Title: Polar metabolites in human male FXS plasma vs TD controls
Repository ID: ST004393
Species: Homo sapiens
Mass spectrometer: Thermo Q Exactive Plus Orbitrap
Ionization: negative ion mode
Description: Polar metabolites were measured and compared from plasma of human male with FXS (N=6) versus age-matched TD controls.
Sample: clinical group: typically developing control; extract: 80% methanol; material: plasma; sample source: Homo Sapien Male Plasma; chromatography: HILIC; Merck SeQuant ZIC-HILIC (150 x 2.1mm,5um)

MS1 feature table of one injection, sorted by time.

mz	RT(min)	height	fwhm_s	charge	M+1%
230.068	10.88	1.9e5	4	-	-
170.046	10.88	1.8e5	7	-	-
241.084	10.88	1.8e5	7	-	-
243.100	10.88	1.8e5	7	-	-
255.100	10.88	1.7e5	6	-	-
230.104	10.88	1.7e5	6	-	-
227.105	10.88	1.2e5	6	-	-
222.078	10.88	1.1e5	6	-	-
434.813	10.88	1.1e5	9	1	10
251.105	10.88	1.1e5	7	-	-
227.068	10.88	1.1e5	4	-	-
154.061	10.88	1.1e5	6	-	-
220.084	10.88	1.0e5	7	-	-
257.116	10.88	1.0e5	7	-	-
256.084	10.88	9.5e4	4	-	-
221.067	10.88	9.3e4	5	-	-
224.057	10.88	8.7e4	4	-	-
196.976	10.88	8.5e4	6	-	-
231.100	10.88	7.8e4	4	-	-
72.992	10.88	7.6e4	23	-	-
259.839	10.88	7.1e4	9	-	-
270.111	10.88	6.8e4	4	-	-
257.079	10.88	6.6e4	6	-	-
291.084	10.89	6.7e5	14	-	-
162.066	10.91	7.2e5	6	-	-
189.078	10.91	6.8e5	7	-	-
172.062	10.91	6.8e5	7	-	-
96.962	10.91	6.7e5	10	-	-
202.073	10.91	6.3e5	7	-	-
187.062	10.91	6.2e5	7	-	-
95.024	10.91	6.2e5	7	-	-
82.040	10.91	6.2e5	7	-	-
119.024	10.91	6.0e5	7	-	-
75.007	10.91	6.0e5	59	-	-
160.051	10.91	5.8e5	6	-	-
198.078	10.91	5.5e5	7	-	-
173.046	10.91	5.5e5	6	-	-
177.077	10.91	5.3e5	6	-	-
146.035	10.91	5.1e5	6	-	-
144.056	10.91	5.1e5	6	-	-
125.034	10.91	4.6e5	6	-	-
146.071	10.91	4.5e5	6	-	-
184.062	10.91	4.5e5	6	-	-
116.024	10.91	4.4e5	6	-	-
216.089	10.91	4.3e5	7	-	-
173.082	10.91	4.2e5	6	-	-
150.030	10.91	3.8e5	6	-	-
158.046	10.91	3.8e5	6	-	-
214.073	10.91	3.7e5	4	-	-
201.078	10.91	3.6e5	6	-	-
138.066	10.91	3.5e5	7	-	-
210.078	10.91	3.4e5	6	-	-
161.082	10.91	3.3e5	7	-	-
135.055	10.91	3.1e5	7	-	-
183.067	10.91	3.1e5	6	-	-
188.057	10.91	3.0e5	6	-	-
196.062	10.91	2.8e5	6	-	-
174.066	10.91	2.8e5	6	-	-
200.094	10.91	2.8e5	6	-	-
213.089	10.91	2.8e5	6	-	-
152.046	10.91	2.8e5	6	-	-
160.062	10.91	2.7e5	6	-	-
191.057	10.91	2.6e5	4	-	-
185.082	10.91	2.5e5	7	-	-
162.078	10.91	2.4e5	7	-	-
119.060	10.91	2.4e5	6	-	-
96.928	10.91	2.4e5	9	-	-
108.055	10.91	2.4e5	6	-	-
200.057	10.91	2.3e5	7	-	-
158.035	10.91	2.3e5	4	-	-
164.082	10.91	2.2e5	7	-	-
199.073	10.91	2.2e5	4	-	-
96.056	10.91	2.2e5	6	-	-
191.093	10.91	2.1e5	7	-	-
211.073	10.91	2.0e5	6	-	-
76.003	10.91	2.0e5	6	-	-
151.062	10.91	2.0e5	6	-	-
199.062	10.91	2.0e5	6	-	-
176.057	10.91	1.9e5	6	-	-
203.093	10.91	1.9e5	6	-	-
111.055	10.91	1.9e5	14	-	-
169.051	10.91	1.8e5	4	-	-
176.082	10.91	1.8e5	6	-	-
182.046	10.91	1.6e5	6	-	-
158.071	10.91	1.6e5	4	-	-
110.043	10.91	1.5e5	7	-	-
135.019	10.91	1.5e5	6	-	-
137.046	10.91	1.5e5	4	-	-
242.105	10.91	1.4e5	7	-	-
218.068	10.91	1.4e5	6	-	-
141.066	10.91	1.3e5	13	-	-
269.116	10.91	1.2e5	6	-	-
180.077	10.91	1.1e5	6	-	-
117.045	10.91	1.0e5	4	-	-
165.066	10.91	9.9e4	6	-	-
456.808	10.91	9.7e4	12	-	-
153.066	10.91	9.7e4	4	-	-
126.030	10.91	9.6e4	7	-	-
100.003	10.91	9.6e4	6	-	-
450.791	10.91	9.5e4	11	-	-
181.051	10.91	9.4e4	6	-	-
144.066	10.91	8.9e4	29	-	-
96.044	10.91	8.6e4	7	-	-
258.100	10.91	8.0e4	6	-	-
180.041	10.91	7.1e4	6	-	-
226.109	10.91	7.1e4	6	-	-
240.100	10.91	7.1e4	4	-	-
96.963	10.93	3.7e5	12	-	-
191.008	10.93	2.6e5	12	-	-
336.859	10.93	2.5e5	12	-	-
228.089	10.93	2.4e5	6	-	-
94.992	10.93	2.2e5	32	-	-
94.976	10.93	1.6e5	13	-	-
288.988	10.93	7.5e4	4	-	-
390.055	10.93	7.1e4	13	-	-
96.968	10.95	6.5e5	12	-	-
250.987	10.95	7.2e4	10	-	-
293.997	10.96	1.8e5	10	-	-
294.994	10.98	6.7e5	11	-	-
216.981	10.98	1.6e5	20	-	-
238.891	10.98	9.2e4	6	-	-
274.897	10.98	7.5e4	9	-	-
371.975	10.98	2.7e5	4	-	-
174.946	11.00	2.9e5	93	-	-
239.105	11.00	1.4e5	3	-	-
89.036	11.00	1.3e5	33	-	-
219.088	11.00	9.8e4	6	-	-
220.083	11.00	8.3e4	5	-	-
264.100	11.00	7.4e4	39	-	-
137.023	11.00	7.1e4	12	-	-
450.949	11.01	1.8e5	6	1	21
315.042	11.03	3.1e5	90	-	-
147.029	11.03	3.0e5	16	-	-
502.930	11.03	2.6e5	6	1	24
343.995	11.03	1.8e5	65	1	8
234.914	11.03	1.6e5	81	-	-
139.006	11.03	1.1e5	7	-	-
336.899	11.03	7.7e4	172	-	-
172.051	11.05	1.1e5	7	-	-
192.077	11.05	8.8e4	7	-	-
166.017	11.05	6.5e4	6	-	-
103.002	11.07	1.1e5	6	-	-
143.070	11.07	8.1e4	20	-	-
175.024	11.10	3.4e5	12	-	-
157.013	11.10	1.2e5	12	-	-
100.984	11.10	7.9e4	16	-	-
76.003	11.12	1.5e5	6	-	-
185.111	11.15	1.0e5	153	-	-
499.150	11.15	6.6e4	85	-	-
225.089	11.17	2.9e5	3	-	-
228.089	11.17	2.5e5	4	-	-
212.094	11.17	2.1e5	29	-	-
243.100	11.17	1.8e5	4	-	-
226.073	11.17	1.8e5	4	-	-
162.030	11.17	1.6e5	19	-	-
182.046	11.17	1.6e5	17	-	-
240.089	11.17	1.5e5	4	-	-
224.094	11.17	1.4e5	4	-	-
253.084	11.17	1.4e5	4	-	-
158.054	11.17	1.3e5	7	-	-
115.029	11.17	1.2e5	12	-	-
252.100	11.17	9.2e4	4	-	-
238.073	11.17	8.9e4	3	-	-
238.085	11.17	8.1e4	3	-	-
221.067	11.17	8.0e4	4	-	-
249.089	11.17	7.9e4	4	-	-
294.111	11.17	7.8e4	4	-	-
266.116	11.17	7.7e4	4	-	-
215.057	11.17	7.7e4	16	-	-
217.084	11.17	7.3e4	12	-	-
242.068	11.17	6.9e4	6	-	-
94.983	11.20	1.4e5	6	-	-
252.924	11.22	1.4e5	71	-	-
145.061	11.22	8.9e4	19	-	-
162.959	11.22	6.9e4	75	-	-
93.008	11.24	7.0e5	12	-	-
107.043	11.24	5.7e5	43	-	-
149.046	11.24	5.5e5	19	-	-
216.088	11.24	3.9e5	27	-	-
164.046	11.24	3.5e5	13	-	-
94.003	11.24	3.1e5	7	-	-
138.066	11.24	3.1e5	9	-	-
89.013	11.24	2.7e5	12	-	-
96.008	11.24	2.6e5	7	-	-
135.019	11.24	2.2e5	12	-	-
199.062	11.24	2.2e5	12	-	-
162.078	11.24	2.1e5	10	-	-
158.071	11.24	1.8e5	23	-	-
140.045	11.24	1.8e5	17	-	-
241.084	11.24	1.6e5	6	-	-
255.100	11.24	1.6e5	13	-	-
172.051	11.24	1.5e5	9	-	-
203.057	11.24	1.5e5	19	-	-
212.057	11.24	1.3e5	10	-	-
176.082	11.24	1.3e5	13	-	-
97.003	11.24	1.3e5	14	-	-
79.029	11.24	1.2e5	13	-	-
190.062	11.24	1.2e5	10	-	-
117.045	11.24	1.1e5	12	-	-
188.093	11.24	1.1e5	42	-	-
